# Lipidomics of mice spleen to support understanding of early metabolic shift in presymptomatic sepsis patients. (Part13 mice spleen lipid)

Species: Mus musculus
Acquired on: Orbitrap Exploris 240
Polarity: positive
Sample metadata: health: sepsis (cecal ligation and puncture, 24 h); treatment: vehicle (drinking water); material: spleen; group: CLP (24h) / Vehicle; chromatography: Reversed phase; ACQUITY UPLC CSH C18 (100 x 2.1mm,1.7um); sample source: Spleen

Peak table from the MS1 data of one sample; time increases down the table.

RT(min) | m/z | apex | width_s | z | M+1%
13.38 | 1223.251 | 2.7e5 | 12 | 1 | 94
13.38 | 793.252 | 2.5e5 | 5 | - | -
13.38 | 685.204 | 2.1e5 | 12 | - | -
13.39 | 1051.154 | 1.0e6 | 5 | 1 | 67
13.39 | 802.632 | 7.6e5 | 9 | 1 | 52
13.39 | 833.608 | 6.8e5 | 6 | - | -
13.39 | 1165.284 | 5.0e5 | 5 | - | -
13.39 | 813.601 | 4.4e5 | 10 | - | -
13.39 | 983.717 | 4.3e5 | 7 | - | -
13.39 | 806.261 | 3.0e5 | 7 | - | -
13.39 | 1213.397 | 3.0e5 | 7 | - | -
13.39 | 791.585 | 2.9e5 | 9 | - | -
13.39 | 1224.323 | 2.8e5 | 8 | - | -
13.39 | 1242.168 | 2.6e5 | 7 | - | -
13.39 | 783.581 | 2.3e5 | 6 | - | -
13.39 | 940.120 | 2.2e5 | 4 | - | -
13.39 | 824.447 | 2.1e5 | 6 | - | -
13.40 | 1072.234 | 1.9e6 | 5 | 1 | 101
13.40 | 1087.251 | 1.6e6 | 5 | 1 | 85
13.40 | 758.222 | 1.5e6 | 4 | - | -
13.40 | 1086.250 | 1.4e6 | 5 | - | -
13.40 | 759.224 | 1.3e6 | 3 | 1 | 64
13.40 | 1050.152 | 8.7e5 | 5 | - | -
13.40 | 1163.284 | 6.2e5 | 7 | - | -
13.40 | 1020.556 | 4.1e5 | 5 | - | -
13.40 | 862.974 | 3.5e5 | 5 | - | -
13.40 | 1008.950 | 3.3e5 | 5 | - | -
13.40 | 1031.965 | 3.2e5 | 7 | - | -
13.40 | 1027.181 | 2.9e5 | 4 | - | -
13.40 | 886.524 | 2.9e5 | 4 | - | -
13.40 | 1256.927 | 2.7e5 | 6 | - | -
13.40 | 733.980 | 2.3e5 | 5 | - | -
13.40 | 1133.274 | 2.2e5 | 5 | - | -
13.41 | 804.591 | 1.9e6 | 5 | 1 | 55
13.41 | 802.572 | 1.1e6 | 4 | - | -
13.41 | 799.668 | 1.1e6 | 5 | 1 | 63
13.41 | 1049.156 | 7.9e5 | 5 | - | -
13.41 | 1065.133 | 6.3e5 | 5 | 1 | 91
13.41 | 368.425 | 6.0e5 | 27 | 1 | 30
13.41 | 863.139 | 5.4e5 | 10 | - | -
